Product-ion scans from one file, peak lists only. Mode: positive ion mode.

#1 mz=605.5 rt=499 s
(587.0, 100) / (588.0, 49) / (330.0, 34) / (348.0, 17) / (355.0, 10) / (589.0, 9) / (560.0, 9) / (572.1, 6) / (331.0, 6) / (557.0, 5) / (345.0, 4) / (561.1, 3) / (349.0, 3) / (558.0, 3) / (586.1, 3) / (481.0, 3) / (347.0, 2) / (573.0, 2) / (346.0, 2) / (575.0, 2) / (531.1, 2) / (515.1, 1)

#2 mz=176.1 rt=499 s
(157.0, 100) / (158.0, 66) / (158.9, 49) / (59.8, 37) / (115.9, 30) / (130.0, 27) / (128.9, 10) / (111.9, 6) / (83.9, 5) / (166.2, 4) / (103.9, 4) / (139.8, 3) / (154.9, 3) / (114.0, 2) / (163.6, 2) / (117.0, 2) / (114.9, 2) / (130.9, 2) / (69.8, 2) / (147.0, 2) / (71.8, 2) / (132.9, 1)

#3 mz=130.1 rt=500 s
(69.8, 100) / (83.8, 92) / (112.0, 30) / (60.0, 19) / (87.9, 18) / (70.9, 13) / (74.0, 6) / (57.9, 4) / (72.0, 4) / (85.2, 2) / (83.3, 2) / (101.0, 2) / (110.8, 2) / (86.0, 1) / (62.0, 1)

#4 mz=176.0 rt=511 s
(157.0, 100) / (158.0, 73) / (158.9, 51) / (59.8, 40) / (115.9, 33) / (130.0, 30) / (129.0, 11) / (111.9, 9) / (83.9, 6) / (166.3, 5) / (139.9, 4) / (103.9, 4) / (163.4, 4) / (114.0, 3) / (146.9, 3) / (117.1, 2) / (130.9, 2) / (114.9, 2) / (71.9, 2) / (154.5, 1) / (167.0, 1) / (69.8, 1)

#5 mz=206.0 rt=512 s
(188.0, 100) / (187.0, 29) / (75.9, 10) / (189.0, 10) / (130.0, 4) / (149.0, 2) / (159.1, 2) / (135.0, 1) / (108.9, 1)

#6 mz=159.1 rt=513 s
(141.9, 100) / (69.9, 93) / (86.9, 44) / (113.2, 28) / (113.9, 26) / (98.0, 23) / (141.0, 22) / (72.9, 18) / (130.1, 7) / (139.8, 7) / (128.1, 7) / (132.8, 6) / (130.9, 5) / (131.9, 5) / (116.1, 2) / (112.0, 1)

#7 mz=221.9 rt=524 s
(203.0, 100) / (174.9, 28) / (204.0, 25) / (104.0, 16) / (176.1, 10) / (205.0, 9) / (162.9, 7) / (212.7, 7) / (193.1, 7) / (209.9, 6) / (200.6, 6) / (192.0, 6) / (92.0, 5) / (177.8, 4) / (211.9, 4) / (195.0, 4) / (91.0, 3) / (201.4, 3) / (177.1, 3) / (153.1, 2) / (194.1, 2) / (149.9, 2)

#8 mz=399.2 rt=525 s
(250.0, 100) / (298.0, 44) / (382.0, 25) / (381.1, 10) / (380.1, 8) / (264.0, 4) / (314.0, 3) / (252.0, 3) / (383.0, 3) / (270.1, 3) / (136.1, 3) / (187.1, 3) / (284.1, 2) / (283.0, 2) / (207.0, 2) / (229.9, 2) / (330.0, 2) / (299.1, 2) / (285.1, 2) / (331.1, 1) / (208.0, 1) / (250.9, 1)

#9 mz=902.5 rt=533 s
(641.1, 100) / (883.3, 74) / (884.2, 43) / (885.0, 35) / (642.2, 34) / (828.8, 20) / (828.0, 12) / (560.1, 11) / (623.1, 11) / (755.2, 9) / (818.0, 9) / (769.9, 9) / (859.4, 8) / (729.9, 8) / (697.0, 7) / (864.9, 7) / (754.4, 7) / (582.0, 7) / (829.7, 6) / (559.2, 6) / (694.2, 6) / (799.2, 6)

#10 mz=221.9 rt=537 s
(203.0, 100) / (175.0, 38) / (204.0, 29) / (103.9, 19) / (163.0, 11) / (210.0, 10) / (176.0, 10) / (201.1, 8) / (205.2, 7) / (177.1, 7) / (209.4, 6) / (212.8, 6) / (192.9, 6) / (178.0, 5) / (92.0, 5) / (213.7, 5) / (200.5, 4) / (211.9, 4) / (150.2, 3) / (194.2, 3) / (118.0, 3) / (153.0, 3)

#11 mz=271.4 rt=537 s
(253.1, 100) / (225.0, 44) / (211.0, 35) / (252.0, 33) / (254.1, 25) / (166.9, 9) / (210.1, 8) / (212.1, 6) / (226.0, 6) / (167.9, 5) / (139.9, 5) / (151.9, 5) / (140.9, 4) / (228.1, 4) / (155.9, 4) / (141.9, 4) / (153.0, 4) / (227.0, 3) / (229.0, 3) / (255.1, 2) / (183.0, 2) / (203.0, 2)

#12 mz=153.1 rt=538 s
(110.9, 100) / (134.9, 85) / (133.9, 66) / (112.0, 36) / (109.9, 30) / (128.9, 30) / (105.9, 20) / (140.3, 14) / (129.9, 13) / (107.8, 11) / (106.9, 10) / (108.9, 10) / (125.0, 10) / (124.0, 9) / (143.5, 8) / (123.0, 7) / (144.0, 6) / (84.0, 5) / (136.0, 4) / (131.5, 4) / (80.9, 3) / (142.0, 3)

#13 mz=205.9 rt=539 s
(188.0, 100) / (187.0, 27) / (189.0, 11) / (75.9, 10) / (129.9, 3) / (159.0, 2) / (121.0, 1)

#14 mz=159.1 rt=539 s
(69.9, 100) / (141.9, 99) / (114.0, 94) / (140.9, 88) / (86.8, 52) / (71.9, 37) / (132.4, 29) / (131.0, 10) / (131.8, 7) / (115.0, 7) / (99.0, 5) / (123.8, 3)

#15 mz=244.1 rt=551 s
(226.1, 100) / (227.0, 90) / (225.0, 87) / (198.0, 45) / (217.0, 39) / (146.9, 37) / (215.0, 29) / (229.0, 28) / (167.9, 26) / (174.8, 20) / (230.0, 20) / (100.0, 18) / (120.0, 17) / (199.1, 16) / (111.9, 13) / (210.0, 13) / (185.1, 12) / (216.0, 12) / (129.1, 12) / (228.1, 10) / (197.1, 9) / (181.1, 8)

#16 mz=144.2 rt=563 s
(96.9, 100) / (134.4, 37) / (100.8, 29) / (97.9, 17) / (124.9, 11) / (131.3, 8) / (125.9, 7) / (102.0, 6) / (131.9, 5) / (83.9, 4) / (122.4, 4) / (135.0, 3) / (116.0, 3) / (119.9, 2) / (122.9, 2) / (57.9, 2) / (87.9, 1) / (59.9, 1)

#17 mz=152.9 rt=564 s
(110.9, 100) / (134.9, 78) / (134.0, 57) / (128.8, 29) / (109.9, 24) / (140.2, 18) / (105.9, 11) / (107.8, 11) / (131.3, 9) / (111.9, 7) / (123.9, 7) / (125.0, 7) / (143.5, 6) / (109.0, 6) / (129.5, 5) / (130.1, 4) / (136.0, 4) / (82.0, 4) / (80.9, 4) / (122.9, 4) / (120.0, 4) / (95.9, 3)

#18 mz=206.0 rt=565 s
(187.9, 100) / (187.0, 25) / (189.0, 11) / (75.9, 9) / (129.9, 4) / (159.0, 1) / (149.0, 1) / (109.0, 1)

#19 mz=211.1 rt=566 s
(182.0, 100) / (125.9, 46) / (125.0, 33) / (83.9, 18) / (154.0, 18) / (85.0, 17) / (152.9, 15) / (181.1, 6) / (69.9, 5) / (113.0, 5) / (112.0, 4) / (71.0, 3) / (168.1, 2) / (167.0, 1)

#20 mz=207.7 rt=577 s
(189.9, 100) / (122.7, 63) / (189.0, 24) / (190.9, 11) / (179.0, 9) / (140.0, 8) / (136.9, 6) / (197.8, 5) / (120.8, 5) / (131.0, 4) / (186.5, 4) / (187.1, 3) / (121.9, 3) / (192.6, 3) / (177.1, 3) / (78.9, 3) / (179.9, 2) / (198.5, 2) / (165.9, 2) / (151.2, 2) / (161.9, 2) / (161.1, 2)

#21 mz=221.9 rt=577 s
(203.0, 100) / (175.0, 40) / (204.0, 26) / (176.1, 11) / (104.0, 11) / (163.1, 8) / (209.7, 6) / (212.1, 6) / (193.0, 6) / (177.0, 5) / (205.3, 5) / (199.9, 5) / (178.1, 5) / (91.9, 5) / (200.7, 4) / (194.2, 4) / (213.2, 4) / (213.7, 4) / (165.1, 3) / (212.6, 3) / (160.9, 3) / (181.0, 3)

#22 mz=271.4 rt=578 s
(224.9, 100) / (253.1, 52) / (252.1, 20) / (211.1, 18) / (254.0, 14) / (203.0, 6) / (166.9, 4) / (255.1, 4) / (210.1, 4) / (168.0, 3) / (226.0, 3) / (212.0, 3) / (140.0, 3) / (153.0, 3) / (228.1, 3) / (152.0, 2) / (141.0, 2) / (156.0, 2) / (213.1, 2) / (142.0, 2) / (229.1, 2) / (243.0, 1)

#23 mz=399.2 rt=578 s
(250.0, 100) / (298.0, 48) / (382.0, 25) / (380.2, 10) / (381.1, 9) / (264.2, 4) / (187.1, 3) / (270.1, 3) / (284.1, 3) / (313.9, 3) / (136.0, 3) / (383.0, 3) / (283.1, 2) / (252.0, 2) / (229.9, 2) / (207.1, 2) / (301.1, 2) / (330.0, 2) / (251.0, 2) / (331.1, 2) / (299.2, 1) / (266.1, 1)

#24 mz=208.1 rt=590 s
(189.8, 100) / (122.8, 41) / (139.9, 40) / (181.0, 33) / (190.9, 23) / (192.0, 16) / (189.0, 16) / (166.0, 12) / (124.9, 7) / (178.8, 6) / (120.7, 5) / (198.6, 5) / (137.0, 5) / (83.9, 4) / (187.0, 4) / (164.0, 4) / (131.0, 3) / (163.1, 3) / (136.0, 3) / (198.0, 2) / (162.1, 2) / (109.8, 2)

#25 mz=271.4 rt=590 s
(224.9, 100) / (253.1, 35) / (252.1, 13) / (211.1, 13) / (254.1, 9) / (203.0, 5) / (255.0, 4) / (212.0, 3) / (225.9, 3) / (167.0, 2) / (210.0, 2) / (262.6, 2) / (140.0, 2) / (167.9, 2) / (228.0, 2) / (142.0, 1) / (153.0, 1) / (152.0, 1) / (229.0, 1) / (155.9, 1) / (140.9, 1) / (236.0, 1)

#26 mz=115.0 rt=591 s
(85.8, 100) / (95.9, 98) / (78.8, 59) / (96.9, 36) / (70.0, 17) / (68.9, 13) / (67.9, 7) / (70.9, 6) / (71.9, 5) / (83.8, 4) / (111.4, 3) / (84.8, 2) / (86.9, 2) / (97.9, 2) / (93.5, 2) / (104.1, 2) / (105.4, 1) / (102.7, 1)

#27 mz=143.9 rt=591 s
(96.9, 100) / (100.9, 29) / (134.5, 21) / (124.9, 14) / (131.3, 14) / (97.9, 8) / (122.4, 8) / (126.0, 3) / (101.9, 3)

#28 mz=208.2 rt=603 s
(189.9, 100) / (139.9, 61) / (181.0, 46) / (190.9, 45) / (122.8, 27) / (189.1, 24) / (192.1, 22) / (166.0, 15) / (179.0, 11) / (124.8, 9) / (163.9, 7) / (149.1, 7) / (84.0, 6) / (137.8, 6) / (152.9, 6) / (186.8, 5) / (137.0, 5) / (196.2, 5) / (120.8, 5) / (178.0, 4) / (164.9, 4) / (198.9, 4)

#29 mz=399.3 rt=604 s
(250.1, 100) / (382.0, 71) / (298.1, 46) / (381.1, 21) / (380.2, 14) / (207.0, 8) / (270.0, 7) / (383.1, 6) / (229.9, 5) / (264.0, 4) / (246.0, 4) / (284.1, 4) / (313.9, 4) / (329.9, 3) / (208.0, 3) / (283.1, 3) / (135.9, 3) / (249.6, 3) / (331.1, 2) / (299.2, 2) / (285.1, 2) / (353.1, 2)

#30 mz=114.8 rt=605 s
(85.8, 100) / (95.9, 92) / (69.9, 85) / (96.9, 60) / (78.8, 48) / (86.9, 13) / (68.9, 12) / (102.2, 12) / (67.9, 9) / (71.9, 5) / (84.0, 5) / (93.5, 4) / (72.9, 4) / (98.0, 3) / (71.1, 3) / (84.9, 2) / (79.9, 1) / (111.3, 1) / (99.7, 1) / (94.1, 1) / (92.5, 1) / (83.1, 1)

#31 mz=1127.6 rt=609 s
(1068.4, 100) / (1068.9, 68) / (1104.7, 45) / (1094.0, 42) / (1109.9, 30) / (1060.0, 29) / (1109.1, 28) / (1047.3, 22) / (1094.9, 19) / (1055.1, 16) / (1012.5, 13) / (1056.1, 13) / (1069.5, 11) / (984.7, 11) / (994.9, 11) / (725.6, 10) / (1058.0, 10) / (1099.5, 10) / (1028.4, 5) / (545.5, 5) / (1061.9, 5) / (966.8, 5)

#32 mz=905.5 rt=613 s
(885.8, 100) / (886.7, 68) / (447.6, 11) / (874.9, 9) / (887.9, 8) / (816.9, 8) / (453.6, 7) / (859.4, 7) / (448.4, 6) / (887.3, 3) / (783.1, 3) / (867.8, 3) / (717.2, 3) / (875.8, 2)

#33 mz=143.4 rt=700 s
(96.9, 100) / (113.0, 49) / (134.0, 35) / (100.9, 35) / (98.0, 33) / (125.0, 23) / (96.0, 23) / (74.0, 22) / (131.1, 19) / (82.9, 17) / (83.9, 15) / (102.0, 14) / (115.0, 12) / (126.0, 12) / (114.1, 7) / (123.7, 6) / (128.9, 4) / (115.8, 4) / (75.0, 4) / (131.9, 4) / (85.0, 2) / (75.9, 2)

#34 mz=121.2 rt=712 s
(101.9, 100) / (73.9, 87) / (59.0, 51) / (57.9, 24) / (103.0, 23) / (92.9, 18) / (108.8, 11) / (60.0, 10) / (109.5, 8) / (112.4, 5) / (75.0, 4) / (72.9, 4) / (117.5, 3) / (118.2, 2) / (107.0, 2) / (97.0, 2) / (106.1, 2) / (115.3, 1) / (57.1, 1)

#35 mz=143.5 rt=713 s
(96.9, 100) / (131.3, 27) / (133.9, 23) / (101.0, 23) / (122.4, 13) / (112.9, 11) / (131.9, 11) / (97.9, 11) / (134.5, 7) / (102.0, 7) / (135.1, 7) / (126.0, 6) / (125.0, 6) / (82.9, 5) / (128.9, 3) / (83.9, 3) / (123.0, 2) / (115.0, 2) / (115.9, 2) / (75.0, 2) / (113.9, 2) / (123.6, 2)

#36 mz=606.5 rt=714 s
(587.2, 100) / (588.1, 37) / (330.1, 26) / (589.0, 16) / (348.1, 13) / (355.1, 8) / (560.2, 7) / (331.1, 6) / (590.0, 4) / (572.1, 4) / (557.1, 4) / (561.2, 3) / (332.1, 3) / (349.1, 3) / (345.1, 2) / (558.1, 2) / (573.1, 2) / (356.1, 2) / (481.1, 1) / (347.1, 1) / (346.0, 1) / (562.2, 1)

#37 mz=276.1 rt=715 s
(258.0, 100) / (244.0, 25) / (259.0, 12) / (231.0, 12) / (243.0, 8) / (212.0, 4) / (245.0, 4) / (242.0, 3) / (210.0, 2) / (232.1, 2) / (202.0, 2) / (157.9, 1) / (215.0, 1) / (226.0, 1) / (228.0, 1)

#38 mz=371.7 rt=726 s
(254.1, 100) / (255.1, 38) / (118.0, 25) / (191.9, 12) / (353.2, 3) / (326.9, 3) / (242.0, 3) / (119.0, 3) / (354.0, 2) / (342.8, 2) / (325.0, 1) / (257.0, 1) / (352.4, 1) / (328.1, 1)

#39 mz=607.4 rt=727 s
(588.2, 100) / (589.1, 48) / (330.1, 16) / (331.0, 15) / (590.0, 14) / (348.0, 9) / (349.1, 8) / (561.1, 8) / (332.1, 6) / (356.1, 5) / (573.1, 5) / (355.1, 4) / (562.1, 4) / (558.1, 3) / (350.0, 3) / (587.5, 3) / (591.0, 3) / (559.1, 2) / (345.1, 2) / (574.1, 2) / (347.0, 2) / (357.1, 2)

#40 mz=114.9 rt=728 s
(69.8, 100) / (85.8, 68) / (96.9, 35) / (86.9, 15) / (95.9, 10) / (78.9, 6) / (69.0, 2) / (97.9, 2) / (67.9, 1) / (71.9, 1)

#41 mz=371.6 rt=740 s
(254.1, 100) / (117.9, 23) / (255.1, 10) / (224.0, 3) / (281.1, 2) / (191.9, 2) / (242.1, 2) / (327.0, 1) / (353.1, 1) / (191.0, 1)

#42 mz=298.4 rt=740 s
(281.0, 100) / (167.9, 65) / (169.9, 28) / (254.0, 20) / (266.0, 5) / (254.9, 4) / (288.0, 4) / (281.9, 3) / (262.0, 3) / (280.0, 3) / (271.1, 3) / (263.0, 3) / (250.0, 3) / (239.1, 3) / (288.6, 2) / (140.0, 2) / (279.2, 2) / (211.0, 2) / (289.4, 1) / (253.0, 1) / (230.0, 1) / (268.9, 1)

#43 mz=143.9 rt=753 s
(96.9, 100) / (100.9, 26) / (134.5, 23) / (124.9, 8) / (97.9, 4) / (84.0, 2) / (125.9, 2) / (101.9, 2) / (131.1, 2) / (133.9, 2)

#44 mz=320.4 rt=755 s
(191.9, 100) / (140.0, 67) / (189.9, 61) / (303.0, 39) / (301.1, 25) / (302.1, 15) / (304.0, 10) / (204.1, 10) / (261.0, 6) / (187.9, 6) / (118.0, 4) / (169.9, 4) / (260.0, 3) / (190.9, 3) / (275.1, 3) / (200.9, 3) / (311.8, 3) / (158.8, 3) / (262.1, 2) / (245.9, 2) / (276.0, 2) / (274.1, 2)

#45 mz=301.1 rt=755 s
(283.0, 100) / (284.1, 35) / (256.0, 15) / (257.2, 12) / (186.0, 9) / (258.3, 9) / (273.1, 8) / (255.0, 7) / (247.0, 7) / (243.2, 7) / (211.1, 7) / (97.8, 5) / (274.9, 5) / (144.1, 4) / (265.0, 4) / (209.3, 4) / (201.1, 4) / (213.1, 4) / (221.0, 4) / (223.2, 4) / (292.2, 3) / (144.9, 3)

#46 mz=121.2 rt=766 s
(101.8, 100) / (73.8, 85) / (58.8, 34) / (57.8, 21) / (92.9, 20) / (103.0, 20) / (75.0, 13) / (108.5, 9) / (109.3, 8) / (60.1, 6) / (100.5, 5) / (117.8, 4) / (112.4, 4) / (72.8, 2) / (78.9, 2) / (73.3, 2) / (118.6, 2) / (104.8, 2) / (94.0, 2) / (110.0, 1) / (90.4, 1) / (88.9, 1)

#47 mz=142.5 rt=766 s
(96.9, 100) / (95.9, 34) / (73.9, 33) / (100.9, 32) / (123.9, 13) / (97.9, 10) / (76.0, 6) / (124.9, 6) / (75.0, 6) / (134.4, 5) / (114.0, 4) / (59.9, 3) / (83.9, 2) / (130.1, 2) / (82.9, 1) / (115.0, 1) / (133.0, 1)

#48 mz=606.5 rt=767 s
(587.0, 100) / (588.0, 52) / (330.0, 29) / (589.0, 18) / (348.0, 15) / (355.0, 10) / (560.0, 9) / (331.0, 6) / (590.1, 5) / (572.1, 5) / (557.0, 4) / (332.1, 3) / (561.1, 3) / (349.0, 3) / (558.0, 2) / (356.0, 2) / (345.1, 2) / (481.1, 2) / (531.1, 2) / (573.1, 2) / (347.0, 2) / (562.2, 2)

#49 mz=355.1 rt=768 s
(328.0, 100) / (345.8, 71) / (328.9, 19) / (346.9, 11) / (330.9, 4) / (348.9, 3) / (340.0, 2) / (316.1, 2)

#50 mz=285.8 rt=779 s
(267.0, 100) / (167.9, 58) / (268.1, 41) / (156.0, 34) / (269.1, 12) / (257.0, 9) / (154.0, 6) / (241.0, 6) / (239.0, 5) / (226.1, 5) / (208.1, 5) / (251.0, 4) / (271.1, 4) / (255.0, 4) / (166.0, 4) / (225.0, 3) / (240.0, 3) / (258.0, 3) / (189.1, 3) / (157.0, 3) / (212.1, 3) / (152.0, 3)

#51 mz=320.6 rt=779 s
(192.0, 100) / (189.9, 58) / (303.0, 39) / (304.0, 12) / (302.1, 12) / (301.1, 9) / (204.0, 7) / (261.1, 6) / (140.0, 5) / (188.0, 4) / (312.0, 3) / (158.7, 3) / (260.0, 2) / (245.8, 2) / (201.0, 2) / (191.0, 2) / (275.0, 2) / (229.2, 1) / (276.2, 1) / (274.1, 1) / (104.9, 1) / (297.1, 1)

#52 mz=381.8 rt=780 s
(363.2, 100) / (364.1, 46) / (362.2, 41) / (235.1, 37) / (267.0, 28) / (285.2, 22) / (336.0, 21) / (320.8, 21) / (266.0, 17) / (251.2, 16) / (365.3, 16) / (337.3, 15) / (338.2, 12) / (191.1, 9) / (195.0, 9) / (290.4, 9) / (251.9, 9) / (291.2, 8) / (283.2, 8) / (140.1, 8) / (263.1, 8) / (284.1, 8)

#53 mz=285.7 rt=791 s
(267.0, 100) / (167.9, 56) / (268.0, 49) / (155.9, 36) / (269.1, 16) / (257.0, 10) / (251.1, 7) / (154.0, 7) / (189.1, 5) / (258.0, 4) / (207.9, 4) / (226.1, 4) / (241.1, 4) / (239.0, 4) / (140.1, 4) / (155.0, 4) / (225.0, 3) / (244.1, 3) / (271.0, 3) / (166.1, 3) / (255.0, 3) / (227.1, 3)

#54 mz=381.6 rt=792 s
(290.1, 100) / (363.0, 96) / (362.2, 85) / (364.2, 78) / (336.0, 51) / (267.1, 43) / (235.2, 32) / (266.0, 32) / (290.7, 31) / (335.1, 28) / (337.1, 26) / (249.9, 25) / (265.1, 25) / (321.2, 24) / (284.1, 23) / (291.2, 22) / (283.3, 21) / (338.3, 21) / (190.9, 20) / (226.8, 20) / (350.1, 20) / (251.0, 19)

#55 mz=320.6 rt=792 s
(192.0, 100) / (189.9, 60) / (139.9, 42) / (303.0, 36) / (304.0, 15) / (302.1, 13) / (301.2, 11) / (261.0, 7) / (204.1, 5) / (188.0, 5) / (158.9, 3) / (190.9, 3) / (275.1, 3) / (312.0, 3) / (285.0, 2) / (276.0, 2) / (260.0, 2) / (274.1, 2) / (201.1, 2) / (203.1, 2) / (259.1, 2) / (204.9, 2)

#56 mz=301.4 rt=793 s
(284.0, 100) / (283.2, 50) / (186.7, 28) / (256.1, 27) / (186.1, 23) / (275.1, 20) / (256.7, 19) / (260.1, 17) / (209.2, 17) / (272.4, 15) / (257.3, 15) / (243.1, 13) / (189.0, 12) / (210.3, 11) / (274.4, 11) / (246.2, 11) / (233.3, 11) / (191.2, 10) / (149.0, 10) / (258.3, 10) / (187.2, 9) / (276.9, 9)

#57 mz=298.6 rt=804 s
(280.9, 100) / (167.9, 54) / (254.0, 42) / (169.9, 28) / (282.0, 8) / (266.0, 7) / (270.9, 7) / (255.0, 4) / (288.5, 4) / (280.0, 3) / (140.0, 3) / (230.0, 2) / (263.0, 2) / (211.0, 2) / (239.2, 2) / (289.8, 2) / (165.9, 2) / (253.1, 2) / (250.0, 2) / (289.1, 2) / (200.1, 1) / (267.0, 1)

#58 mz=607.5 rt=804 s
(588.0, 100) / (589.0, 64) / (590.1, 19) / (330.0, 18) / (331.0, 16) / (349.0, 8) / (348.0, 8) / (332.0, 7) / (561.1, 6) / (356.0, 6) / (573.0, 5) / (558.0, 5) / (562.1, 4) / (355.0, 4) / (591.1, 3) / (574.0, 3) / (350.0, 3) / (559.0, 2) / (344.9, 2) / (347.1, 2) / (357.1, 2) / (577.0, 2)

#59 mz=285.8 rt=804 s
(267.0, 100) / (167.9, 52) / (268.1, 46) / (155.9, 27) / (257.1, 13) / (269.0, 13) / (153.9, 8) / (241.0, 7) / (251.0, 7) / (239.9, 6) / (271.0, 5) / (225.1, 5) / (255.2, 5) / (250.0, 5) / (208.1, 5) / (226.0, 4) / (140.0, 4) / (195.1, 4) / (151.9, 4) / (165.9, 3) / (212.0, 3) / (189.0, 3)

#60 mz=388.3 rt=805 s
(207.9, 100) / (370.1, 34) / (344.0, 29) / (371.1, 27) / (343.0, 22) / (227.0, 21) / (271.1, 18) / (369.1, 16) / (270.1, 15) / (327.9, 14) / (345.0, 14) / (117.9, 10) / (359.9, 9) / (372.2, 8) / (273.1, 6) / (211.0, 5) / (298.1, 5) / (174.9, 5) / (251.0, 4) / (358.6, 4) / (268.9, 4) / (341.9, 4)

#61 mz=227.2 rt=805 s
(209.0, 100) / (166.1, 15) / (211.1, 10) / (210.1, 10) / (205.9, 8) / (140.1, 6) / (180.1, 3) / (199.3, 3) / (95.8, 1)

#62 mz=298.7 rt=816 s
(280.9, 100) / (167.9, 56) / (253.9, 27) / (169.9, 26) / (266.0, 8) / (255.0, 7) / (288.6, 5) / (239.0, 4) / (280.1, 4) / (270.9, 3) / (139.9, 3) / (282.0, 3) / (253.1, 3) / (263.0, 2) / (117.9, 2) / (289.1, 2) / (262.0, 1) / (207.9, 1) / (180.9, 1) / (209.0, 1) / (211.1, 1) / (267.2, 1)

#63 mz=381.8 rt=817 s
(363.1, 100) / (364.1, 71) / (267.2, 41) / (290.4, 37) / (266.1, 34) / (362.2, 27) / (285.2, 21) / (320.8, 19) / (251.1, 19) / (235.1, 18) / (365.1, 18) / (337.0, 16) / (191.1, 14) / (265.0, 14) / (264.1, 13) / (268.2, 12) / (170.1, 11) / (275.9, 11) / (250.3, 11) / (321.4, 11) / (284.1, 11) / (282.9, 10)

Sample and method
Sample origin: Streptomyces roseosporus
MS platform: LTQ FT
Study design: Streptomyces roseosporus colonies grown on agar were treated with an actinobacterial signaling metabolite and compared with untreated controls. Colonies were sampled by nanoDESI-MS over several days to follow the effect of the signal.
Treatment: untreated control
Extract: polar
Material: colony on agar
Medium: agar medium
Time: day 4
Method: nanoDESI-MS, LTQ FT
Title: Streptomyces roseosporus vs. bacterial signaling metabolite
